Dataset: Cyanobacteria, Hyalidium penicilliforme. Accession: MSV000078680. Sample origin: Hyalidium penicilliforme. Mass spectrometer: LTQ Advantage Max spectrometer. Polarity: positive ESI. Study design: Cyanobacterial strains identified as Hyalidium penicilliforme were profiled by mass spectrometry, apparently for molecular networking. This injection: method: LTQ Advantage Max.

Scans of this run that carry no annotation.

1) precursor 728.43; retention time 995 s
710.28: 100;
709.37: 78;
695.37: 25;
600.02: 21;
696.32: 19;
692.55: 15;
668.07: 14;
691.43: 14;
363.74: 13;
684.35: 10;
711.45: 9;
575.20: 9;
677.62: 8;
683.31: 8;
626.68: 7;
667.32: 7;
701.12: 7;
613.35: 6;
563.15: 6;
670.09: 6;
654.74: 5;
400.38: 5;
628.13: 5;
607.47: 5;
279.18: 5;
587.28: 4;
669.21: 4;
525.59: 4

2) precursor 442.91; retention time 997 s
425.04: 100;
347.03: 39;
424.19: 37;
365.02: 25;
443.08: 23;
406.91: 14;
410.66: 12;
409.24: 11;
237.23: 10;
373.04: 10;
284.87: 9;
343.13: 8;
399.31: 8;
428.11: 8;
349.78: 7;
381.92: 7;
264.56: 6;
282.15: 6;
295.81: 6;
217.15: 6;
346.14: 6;
414.87: 6;
267.08: 6;
371.40: 5;
441.17: 5;
306.66: 4;
401.59: 4;
380.31: 4

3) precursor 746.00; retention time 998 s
668.51: 100;
667.53: 88;
488.78: 64;
487.84: 41;
727.43: 35;
607.52: 35;
548.64: 30;
364.85: 26;
470.79: 25;
608.64: 24;
547.75: 22;
530.74: 22;
486.85: 21;
363.92: 17;
666.54: 17;
424.75: 16;
223.07: 15;
362.82: 14;
304.94: 12;
529.70: 12;
726.73: 12;
649.34: 11;
389.04: 10;
469.81: 10;
650.35: 10;
423.59: 9;
589.81: 9;
323.12: 8

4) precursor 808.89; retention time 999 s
726.85: 100;
727.92: 33;
666.93: 13;
728.92: 7;
599.06: 5

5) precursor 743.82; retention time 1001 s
666.62: 100;
486.66: 88;
546.62: 43;
606.73: 35;
362.64: 30;
468.83: 22;
528.72: 21;
665.84: 18;
422.77: 16;
223.17: 15;
320.96: 15;
726.11: 15;
648.30: 12;
302.91: 12;
389.08: 11;
605.98: 8;
588.49: 6;
504.85: 6;
358.95: 5;
406.88: 5;
545.95: 5

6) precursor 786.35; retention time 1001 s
559.10: 100;
753.29: 76;
754.39: 38;
560.15: 33;
374.05: 17;
767.09: 15;
768.70: 6;
767.94: 6;
278.41: 5;
672.52: 4;
394.22: 4

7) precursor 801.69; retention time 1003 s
420.44: 100;
769.19: 73;
684.50: 43;
773.39: 39;
403.40: 33;
584.06: 32;
421.27: 26;
700.82: 23;
544.19: 19;
770.04: 19;
801.32: 17;
660.38: 16;
573.86: 14;
236.00: 12;
720.56: 12;
315.07: 11;
487.19: 10;
680.30: 10;
557.41: 9;
731.44: 9;
701.44: 8;
708.54: 7;
624.43: 5;
543.35: 4;
334.09: 4

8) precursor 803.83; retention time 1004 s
742.93: 100;
769.80: 81;
785.51: 55;
574.76: 52;
757.26: 37;
682.55: 28;
726.03: 25;
429.40: 25;
364.07: 23;
704.08: 20;
463.21: 20;
665.43: 19;
602.00: 18;
534.19: 17;
744.40: 16;
546.46: 14;
487.02: 11;
557.36: 11;
723.33: 10;
530.55: 8;
545.75: 6;
760.11: 6;
465.93: 6;
767.77: 5;
580.86: 5;
484.85: 4

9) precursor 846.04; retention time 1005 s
827.59: 100;
715.23: 70;
716.13: 63;
686.43: 51;
420.58: 38;
770.83: 36;
813.60: 35;
714.03: 30;
826.96: 28;
733.51: 27;
725.67: 24;
390.98: 23;
816.58: 22;
656.39: 21;
786.20: 21;
677.55: 20;
630.18: 16;
302.19: 13;
557.12: 12;
683.48: 11;
701.66: 10;
740.46: 9;
488.25: 9;
404.27: 9;
422.34: 9;
528.42: 8;
277.98: 6;
682.47: 6

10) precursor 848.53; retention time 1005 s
602.95: 100;
829.53: 74;
816.40: 68;
756.84: 64;
830.69: 61;
803.46: 59;
815.38: 49;
767.20: 49;
813.24: 47;
818.19: 44;
828.66: 41;
656.43: 34;
811.26: 33;
776.02: 30;
558.98: 27;
535.00: 27;
789.30: 27;
422.45: 25;
777.81: 23;
606.13: 22;
634.91: 20;
454.54: 20;
729.29: 18;
432.47: 16;
340.39: 16;
728.67: 14;
345.68: 12;
827.14: 10

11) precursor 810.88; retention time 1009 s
727.84: 100;
728.89: 18;
667.95: 11

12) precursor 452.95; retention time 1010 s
435.27: 100;
437.29: 40;
453.15: 33;
416.38: 31;
280.38: 28;
334.11: 24;
317.81: 22;
420.49: 22;
424.29: 19;
229.35: 18;
340.25: 17;
355.46: 17;
213.94: 17;
243.32: 16;
426.28: 16;
222.11: 15;
278.24: 14;
291.12: 13;
350.43: 13;
406.36: 13;
434.05: 13;
375.95: 13;
144.97: 12;
438.69: 11;
372.83: 10;
386.01: 10;
180.84: 9;
325.82: 8
